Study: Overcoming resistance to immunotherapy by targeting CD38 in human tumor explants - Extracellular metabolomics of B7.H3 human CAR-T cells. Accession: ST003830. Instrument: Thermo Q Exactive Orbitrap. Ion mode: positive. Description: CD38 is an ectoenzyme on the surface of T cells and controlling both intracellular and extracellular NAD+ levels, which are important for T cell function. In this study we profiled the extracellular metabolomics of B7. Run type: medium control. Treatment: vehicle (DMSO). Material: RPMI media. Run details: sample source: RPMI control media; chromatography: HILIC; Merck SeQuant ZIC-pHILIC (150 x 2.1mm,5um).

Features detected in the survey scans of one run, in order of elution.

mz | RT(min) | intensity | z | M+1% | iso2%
142.069 | 5.72 | 3.7e5 | - | - | -
370.234 | 5.74 | 1.5e6 | - | - | -
286.140 | 5.74 | 1.3e6 | 1 | 17 | -
158.081 | 5.74 | 1.1e6 | - | - | -
194.085 | 5.74 | 1.1e6 | - | - | -
123.041 | 5.74 | 7.2e5 | - | - | -
275.124 | 5.74 | 6.9e5 | - | - | -
162.076 | 5.74 | 6.0e5 | - | - | -
164.092 | 5.74 | 4.9e5 | - | - | -
220.082 | 5.74 | 4.1e5 | - | - | -
130.050 | 5.74 | 3.9e5 | - | - | -
285.108 | 5.74 | 3.7e5 | - | - | -
333.091 | 5.74 | 3.5e5 | - | - | -
186.076 | 5.76 | 6.7e5 | - | - | -
526.223 | 5.78 | 1.4e6 | - | - | -
313.115 | 5.78 | 6.8e5 | - | - | -
428.205 | 5.78 | 4.7e5 | - | - | -
217.119 | 5.80 | 7.5e5 | - | - | -
128.954 | 5.80 | 6.4e5 | - | - | -
358.198 | 5.80 | 4.2e5 | - | - | -
164.067 | 5.80 | 3.9e5 | - | - | -
265.118 | 5.80 | 3.9e5 | - | - | -
158.045 | 5.80 | 3.8e5 | - | - | -
371.237 | 5.80 | 3.5e5 | - | - | -
160.097 | 5.82 | 9.7e5 | - | - | -
242.285 | 5.82 | 5.4e5 | - | - | -
168.139 | 5.82 | 3.4e5 | - | - | -
86.118 | 5.84 | 4.3e5 | - | - | -
170.118 | 5.84 | 4.0e5 | - | - | -
193.155 | 5.86 | 2.6e6 | 1 | 10 | -
132.062 | 5.86 | 2.3e6 | - | - | -
112.051 | 5.86 | 1.8e6 | - | - | -
106.086 | 5.86 | 1.1e6 | - | - | -
98.071 | 5.86 | 9.5e5 | - | - | -
132.119 | 5.86 | 9.1e5 | - | - | -
113.071 | 5.86 | 5.9e5 | - | - | -
146.980 | 5.86 | 3.9e5 | - | - | -
115.087 | 5.86 | 3.6e5 | - | - | -
237.196 | 5.86 | 3.5e5 | - | - | -
86.099 | 5.88 | 2.5e6 | - | - | -
350.182 | 5.88 | 1.6e6 | 1 | 19 | -
304.151 | 5.88 | 1.5e6 | - | - | -
173.056 | 5.88 | 6.4e5 | - | - | -
329.143 | 5.88 | 5.4e5 | - | - | -
87.103 | 5.90 | 5.5e5 | - | - | -
119.093 | 5.90 | 4.8e5 | - | - | -
527.226 | 5.90 | 4.3e5 | - | - | -
86.094 | 5.91 | 1.9e6 | - | - | -
80.050 | 5.91 | 9.6e5 | - | - | -
86.118 | 5.91 | 8.6e5 | - | - | -
118.099 | 5.91 | 4.4e5 | - | - | -
82.065 | 5.93 | 8.9e5 | - | - | -
195.038 | 5.93 | 8.0e5 | - | - | -
258.109 | 5.93 | 3.8e5 | - | - | -
223.165 | 5.95 | 6.7e5 | - | - | -
176.066 | 5.97 | 2.1e6 | - | - | -
118.053 | 5.97 | 1.5e6 | - | - | -
118.120 | 5.99 | 1.7e6 | - | - | -
118.081 | 5.99 | 1.7e6 | - | - | -
132.112 | 5.99 | 1.4e6 | - | - | -
132.085 | 5.99 | 1.3e6 | - | - | -
87.094 | 5.99 | 1.3e6 | - | - | -
118.095 | 5.99 | 8.5e5 | - | - | -
118.073 | 5.99 | 7.9e5 | - | - | -
236.125 | 5.99 | 7.7e5 | - | - | -
416.261 | 5.99 | 7.6e5 | - | - | -
102.055 | 5.99 | 3.6e5 | - | - | -
176.140 | 6.01 | 1.7e6 | - | - | -
86.094 | 6.01 | 1.6e6 | - | - | -
118.079 | 6.01 | 1.1e6 | - | - | -
288.192 | 6.01 | 8.5e5 | - | - | -
326.193 | 6.01 | 7.7e5 | - | - | -
135.110 | 6.01 | 4.1e5 | - | - | -
70.073 | 6.01 | 3.5e5 | - | - | -
132.061 | 6.03 | 2.5e6 | - | - | -
115.076 | 6.03 | 9.8e5 | - | - | -
86.101 | 6.03 | 8.7e5 | - | - | -
86.075 | 6.03 | 7.9e5 | - | - | -
156.042 | 6.03 | 6.4e5 | - | - | -
119.084 | 6.05 | 2.8e6 | - | - | -
257.147 | 6.05 | 1.6e6 | - | - | -
291.203 | 6.05 | 6.8e5 | - | - | -
86.102 | 6.05 | 3.5e5 | - | - | -
132.144 | 6.07 | 1.2e6 | - | - | -
86.119 | 6.07 | 4.1e5 | - | - | -
140.068 | 6.09 | 1.9e6 | - | - | -
118.122 | 6.09 | 1.1e6 | - | - | -
217.082 | 6.09 | 9.2e5 | - | - | -
118.072 | 6.09 | 6.3e5 | - | - | -
118.105 | 6.09 | 3.9e5 | - | - | -
86.099 | 6.11 | 1.8e6 | - | - | -
102.055 | 6.11 | 1.2e6 | - | - | -
276.108 | 6.11 | 9.7e5 | - | - | -
358.197 | 6.11 | 3.5e5 | - | - | -
181.097 | 6.14 | 5.4e5 | - | - | -
277.103 | 6.14 | 4.5e5 | - | - | -
248.149 | 6.16 | 1.1e6 | - | - | -
90.066 | 6.16 | 6.7e5 | - | - | -
206.095 | 6.16 | 5.0e5 | - | - | -
203.055 | 6.16 | 4.5e5 | - | - | -
